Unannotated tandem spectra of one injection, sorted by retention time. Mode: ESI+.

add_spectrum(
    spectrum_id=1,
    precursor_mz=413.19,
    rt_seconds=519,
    peakList=[(413.01,1.00),(300.95,0.19),(301.72,0.11),(357.29,0.06),(333.63,0.03),(395.02,0.03)]
)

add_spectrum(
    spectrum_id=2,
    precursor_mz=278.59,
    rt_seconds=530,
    peakList=[(204.59,1.00),(250.41,0.86),(203.94,0.29),(166.73,0.26),(233.42,0.20),(148.89,0.19),(222.57,0.18),(278.86,0.14),(162.95,0.11),(264.64,0.10),(262.60,0.08),(235.94,0.07),(206.32,0.04)]
)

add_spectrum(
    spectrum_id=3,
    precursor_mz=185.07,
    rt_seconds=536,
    peakList=[(166.87,1.00),(125.04,0.22),(126.93,0.19),(99.67,0.18),(81.01,0.18),(167.70,0.16),(152.80,0.13),(68.95,0.12),(165.89,0.09),(114.94,0.09),(100.76,0.07),(170.55,0.07),(96.88,0.05),(111.11,0.05),(157.84,0.05)]
)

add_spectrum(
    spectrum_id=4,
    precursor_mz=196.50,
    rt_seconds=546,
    peakList=[(163.66,1.00),(181.46,0.41),(178.65,0.11),(193.82,0.04)]
)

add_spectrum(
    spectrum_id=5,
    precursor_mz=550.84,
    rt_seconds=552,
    peakList=[(262.88,1.00),(506.80,0.98),(478.53,0.56),(230.03,0.24),(236.71,0.19),(508.04,0.16),(359.63,0.15),(480.12,0.13),(496.59,0.13),(426.99,0.12),(365.73,0.11),(356.99,0.09),(347.59,0.09),(549.07,0.05),(516.60,0.04)]
)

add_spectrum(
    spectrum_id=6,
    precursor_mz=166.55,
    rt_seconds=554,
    peakList=[(148.84,1.00),(134.64,0.39),(152.72,0.39),(133.64,0.36),(119.98,0.25),(106.83,0.22),(82.98,0.18),(108.92,0.18),(137.74,0.16),(104.94,0.15),(138.56,0.12),(166.88,0.10),(151.92,0.05)]
)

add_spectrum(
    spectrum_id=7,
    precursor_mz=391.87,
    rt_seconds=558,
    peakList=[(148.95,1.00),(166.77,0.44),(278.82,0.43),(260.61,0.09),(259.98,0.09),(279.86,0.08),(149.89,0.07),(278.19,0.07),(258.62,0.04)]
)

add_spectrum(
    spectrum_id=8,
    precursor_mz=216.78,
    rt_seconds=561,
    peakList=[(198.81,1.00),(182.99,0.29),(184.53,0.21),(202.55,0.19),(113.05,0.15),(136.82,0.15),(94.69,0.14),(197.92,0.13),(217.08,0.11),(199.87,0.09),(129.03,0.08),(188.65,0.06)]
)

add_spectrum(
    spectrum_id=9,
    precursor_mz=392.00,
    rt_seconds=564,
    peakList=[(149.00,1.00),(278.74,0.76),(166.79,0.57),(260.43,0.18),(279.73,0.13),(150.06,0.11),(167.79,0.04)]
)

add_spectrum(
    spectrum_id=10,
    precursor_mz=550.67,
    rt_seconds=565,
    peakList=[(507.04,1.00),(470.59,0.32),(496.98,0.25),(230.02,0.23),(488.33,0.18),(479.57,0.16),(471.52,0.14),(262.59,0.12),(244.88,0.12),(404.83,0.12),(478.95,0.11),(527.73,0.09),(234.40,0.07),(507.75,0.05),(365.04,0.05),(216.94,0.05),(384.59,0.04)]
)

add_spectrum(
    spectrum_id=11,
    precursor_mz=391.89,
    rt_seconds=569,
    peakList=[(149.00,1.00),(278.70,0.72),(166.86,0.33),(260.52,0.17),(166.24,0.16),(279.68,0.07),(112.11,0.05)]
)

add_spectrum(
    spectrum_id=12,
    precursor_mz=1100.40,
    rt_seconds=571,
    peakList=[(838.42,1.00),(1083.27,0.71),(871.30,0.70),(593.85,0.51),(594.46,0.42),(362.79,0.28),(609.21,0.28),(661.19,0.23),(803.13,0.19),(627.17,0.17),(968.30,0.10),(337.01,0.08),(821.28,0.08),(707.98,0.08),(1082.19,0.05)]
)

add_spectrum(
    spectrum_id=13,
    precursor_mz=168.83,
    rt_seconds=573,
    peakList=[(150.72,1.00),(106.95,0.21),(132.72,0.20),(136.68,0.15),(94.75,0.11),(151.61,0.10),(106.04,0.10),(146.46,0.07)]
)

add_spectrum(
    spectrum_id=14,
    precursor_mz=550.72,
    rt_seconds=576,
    peakList=[(497.12,1.00),(244.94,1.00),(506.99,0.82),(230.07,0.76),(520.78,0.71),(407.78,0.56),(478.37,0.52),(497.98,0.41),(459.57,0.37),(364.89,0.33),(479.13,0.32),(480.07,0.31),(470.04,0.25),(532.14,0.25),(495.08,0.24),(362.36,0.23),(423.25,0.23),(508.00,0.23),(503.49,0.18),(359.74,0.16),(213.06,0.13),(534.44,0.11),(226.81,0.11),(462.19,0.07),(465.18,0.07),(336.96,0.07),(442.69,0.04)]
)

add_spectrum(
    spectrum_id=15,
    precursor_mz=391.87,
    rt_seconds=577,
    peakList=[(149.00,1.00),(278.66,0.84),(166.74,0.66),(260.46,0.21),(279.67,0.09)]
)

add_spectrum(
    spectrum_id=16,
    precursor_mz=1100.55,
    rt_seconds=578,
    peakList=[(594.10,1.00),(838.16,0.95),(871.29,0.93),(609.11,0.44),(1083.38,0.41),(464.23,0.37),(771.37,0.29),(365.01,0.21),(821.28,0.18),(382.34,0.15),(577.13,0.15),(604.05,0.15),(968.37,0.11),(444.18,0.11),(336.83,0.10),(741.42,0.09),(576.16,0.09),(658.25,0.09),(618.16,0.08),(1082.35,0.07),(1001.27,0.06),(478.98,0.06),(422.92,0.05)]
)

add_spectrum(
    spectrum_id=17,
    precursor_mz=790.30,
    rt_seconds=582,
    peakList=[(383.03,1.00),(530.18,0.41),(562.26,0.21),(627.18,0.20),(505.16,0.14),(229.03,0.13),(780.89,0.10),(771.99,0.09),(317.93,0.09),(285.75,0.07),(408.00,0.05),(267.76,0.05),(414.95,0.05),(546.53,0.05),(336.94,0.04)]
)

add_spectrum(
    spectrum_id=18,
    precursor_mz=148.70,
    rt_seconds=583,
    peakList=[(116.66,1.00),(134.30,0.18),(130.87,0.14),(129.94,0.11),(84.78,0.08),(136.76,0.07),(148.64,0.06),(71.73,0.05)]
)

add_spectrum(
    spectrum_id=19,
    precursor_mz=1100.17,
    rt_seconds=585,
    peakList=[(593.92,1.00),(609.02,0.37),(1083.42,0.34),(510.73,0.32),(871.50,0.32),(575.91,0.29),(803.31,0.22),(337.27,0.15)]
)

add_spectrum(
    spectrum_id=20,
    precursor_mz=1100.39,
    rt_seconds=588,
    peakList=[(594.09,1.00),(838.25,0.72),(1083.21,0.48),(820.77,0.33),(871.17,0.30),(843.24,0.28),(577.13,0.25),(337.09,0.16),(627.09,0.10),(741.34,0.08),(968.47,0.08),(873.97,0.07),(398.95,0.07),(609.07,0.06),(758.16,0.05)]
)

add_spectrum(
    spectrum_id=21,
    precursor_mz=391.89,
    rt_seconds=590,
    peakList=[(148.99,1.00),(278.70,0.59),(166.75,0.43),(260.20,0.10),(149.95,0.07)]
)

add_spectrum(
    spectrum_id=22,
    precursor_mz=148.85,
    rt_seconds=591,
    peakList=[(116.64,1.00),(134.56,0.68),(130.16,0.40),(120.81,0.23),(130.92,0.18),(102.74,0.13),(148.59,0.05)]
)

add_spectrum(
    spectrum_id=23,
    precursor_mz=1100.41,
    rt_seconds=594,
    peakList=[(594.15,1.00),(838.25,0.74),(871.34,0.53),(1083.26,0.37),(1001.36,0.26),(821.35,0.25),(843.30,0.18),(365.05,0.17),(577.14,0.16),(337.07,0.16),(1082.29,0.09),(741.32,0.09),(627.21,0.05),(661.08,0.05),(609.33,0.05),(467.28,0.05)]
)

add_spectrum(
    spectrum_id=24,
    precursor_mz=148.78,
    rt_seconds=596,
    peakList=[(116.65,1.00),(134.49,0.49),(129.80,0.39),(102.50,0.18),(120.39,0.12),(89.86,0.08),(106.37,0.07),(83.79,0.06)]
)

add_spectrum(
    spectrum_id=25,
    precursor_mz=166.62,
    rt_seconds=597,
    peakList=[(152.71,1.00),(166.48,0.93),(148.88,0.44),(134.88,0.43),(133.80,0.31),(73.65,0.23),(120.76,0.22),(109.52,0.21),(104.86,0.21),(151.69,0.17),(123.72,0.15),(119.98,0.14),(148.22,0.09),(147.30,0.09),(139.08,0.05),(150.79,0.04)]
)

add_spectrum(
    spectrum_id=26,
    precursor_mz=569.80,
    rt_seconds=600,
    peakList=[(561.52,1.00),(525.48,0.95),(512.73,0.10),(394.40,0.10),(441.63,0.09),(438.96,0.05),(430.61,0.05),(504.11,0.05),(547.11,0.04),(462.71,0.04)]
)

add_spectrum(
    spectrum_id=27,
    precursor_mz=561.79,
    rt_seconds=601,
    peakList=[(430.84,1.00),(433.28,0.40),(517.55,0.30),(525.49,0.16),(518.24,0.16),(512.08,0.15),(553.57,0.14),(422.01,0.12),(431.69,0.11),(376.44,0.11),(244.62,0.09),(496.01,0.08),(262.80,0.07),(504.74,0.06),(511.09,0.05),(484.15,0.05),(267.63,0.04),(364.09,0.04)]
)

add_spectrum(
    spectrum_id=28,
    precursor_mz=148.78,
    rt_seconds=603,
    peakList=[(134.40,1.00),(116.67,0.85),(130.18,0.15),(117.98,0.11),(118.72,0.10),(102.60,0.08),(116.00,0.07),(130.87,0.06)]
)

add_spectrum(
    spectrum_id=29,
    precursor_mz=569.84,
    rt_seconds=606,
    peakList=[(561.38,1.00),(525.56,0.66),(512.40,0.11),(526.25,0.10),(513.28,0.09),(441.25,0.09),(441.94,0.06),(503.86,0.05),(547.99,0.05),(562.21,0.05),(430.04,0.04),(547.13,0.04)]
)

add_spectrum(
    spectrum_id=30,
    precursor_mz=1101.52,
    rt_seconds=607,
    peakList=[(1084.28,1.00),(839.32,0.80),(594.07,0.65),(595.14,0.60),(872.27,0.36),(1083.12,0.19),(336.87,0.18),(366.15,0.17),(871.16,0.15),(610.00,0.14),(838.06,0.13),(577.97,0.13),(566.20,0.10),(609.12,0.09),(844.19,0.08),(440.01,0.08),(627.95,0.08),(591.38,0.06),(365.00,0.06),(1001.17,0.06),(465.11,0.05),(706.97,0.05),(969.21,0.04),(464.23,0.04),(822.28,0.04),(843.39,0.04)]
)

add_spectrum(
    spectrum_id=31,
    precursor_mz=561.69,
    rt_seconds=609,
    peakList=[(430.72,1.00),(517.63,0.69),(525.20,0.55),(553.49,0.29),(512.02,0.25),(422.69,0.24),(495.67,0.19),(373.63,0.14),(503.69,0.14),(431.84,0.13),(244.88,0.13),(234.85,0.12),(262.64,0.10),(246.23,0.10),(513.53,0.10),(526.01,0.07),(518.24,0.07),(434.50,0.07),(163.77,0.05),(462.96,0.05),(533.63,0.04),(552.22,0.04)]
)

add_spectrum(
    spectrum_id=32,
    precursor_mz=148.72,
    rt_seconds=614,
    peakList=[(116.64,1.00),(134.52,0.19),(130.60,0.10),(105.93,0.05)]
)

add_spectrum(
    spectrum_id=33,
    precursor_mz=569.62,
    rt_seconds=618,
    peakList=[(525.46,1.00),(561.21,0.87),(561.89,0.57),(441.40,0.25),(517.02,0.15),(512.50,0.14),(526.39,0.11),(511.70,0.09),(489.28,0.08),(503.92,0.07),(515.48,0.07),(540.05,0.06),(463.39,0.05),(475.91,0.04)]
)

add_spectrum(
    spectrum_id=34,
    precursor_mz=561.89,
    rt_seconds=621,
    peakList=[(430.55,1.00),(431.37,0.70),(433.11,0.50),(553.64,0.44),(503.69,0.39),(517.09,0.31),(448.10,0.29),(262.44,0.27),(496.21,0.22),(525.22,0.22),(422.03,0.21),(235.00,0.19),(455.19,0.18),(187.93,0.17),(475.19,0.17),(308.97,0.17),(526.57,0.16),(539.98,0.13),(555.49,0.09),(518.14,0.09),(216.76,0.09),(487.17,0.08),(491.15,0.08),(433.95,0.08),(244.74,0.08),(544.68,0.07),(367.15,0.06),(436.95,0.06),(512.26,0.05),(462.42,0.05),(505.53,0.05),(342.06,0.04)]
)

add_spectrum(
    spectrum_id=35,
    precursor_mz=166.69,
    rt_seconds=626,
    peakList=[(148.64,1.00),(134.79,0.48),(104.90,0.21),(152.48,0.10),(133.72,0.08),(109.42,0.07),(106.75,0.04)]
)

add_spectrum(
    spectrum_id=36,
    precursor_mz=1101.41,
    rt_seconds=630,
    peakList=[(595.25,1.00),(839.15,0.89),(594.16,0.87),(1084.50,0.42),(872.27,0.27),(838.30,0.27),(1083.39,0.26),(337.93,0.22),(821.36,0.21),(742.13,0.20),(1038.65,0.17),(871.61,0.17),(577.06,0.16),(628.15,0.15),(725.17,0.15),(709.46,0.15),(822.35,0.13),(986.95,0.11),(1002.59,0.11),(702.20,0.10),(843.29,0.08),(336.94,0.08),(578.16,0.07),(626.88,0.07),(759.22,0.06),(631.22,0.06),(775.36,0.05),(985.10,0.04)]
)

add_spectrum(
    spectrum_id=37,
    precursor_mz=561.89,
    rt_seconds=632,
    peakList=[(512.35,1.00),(508.71,0.89),(517.96,0.79),(360.27,0.78),(430.62,0.75),(234.74,0.74),(544.58,0.73),(433.11,0.72),(386.10,0.62),(422.09,0.51),(381.80,0.50),(377.44,0.38),(539.33,0.32),(553.29,0.27),(431.23,0.19),(244.83,0.17),(548.13,0.15),(447.19,0.12),(526.86,0.11),(423.51,0.07)]
)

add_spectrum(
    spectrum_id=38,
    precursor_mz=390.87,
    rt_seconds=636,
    peakList=[(148.98,1.00),(278.71,0.72),(166.74,0.46),(260.34,0.15),(112.56,0.04)]
)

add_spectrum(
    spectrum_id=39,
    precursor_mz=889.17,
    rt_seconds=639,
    peakList=[(627.12,1.00),(383.02,0.66),(871.34,0.11),(661.17,0.11),(530.03,0.06)]
)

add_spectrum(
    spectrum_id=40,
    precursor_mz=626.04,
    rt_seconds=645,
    peakList=[(617.66,1.00),(581.75,0.58),(569.11,0.18),(603.79,0.16),(618.30,0.09),(595.75,0.09),(210.97,0.07),(417.00,0.07),(561.17,0.07),(497.64,0.06),(594.99,0.06)]
)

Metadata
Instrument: LCQ Advantage
Treatment: untreated
Run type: medium control
Dataset: Biofilm inhibitor taurolithocholic acid alters colony morphology, specialized metabolism, and virulence of Pseudomonas aeruginosa
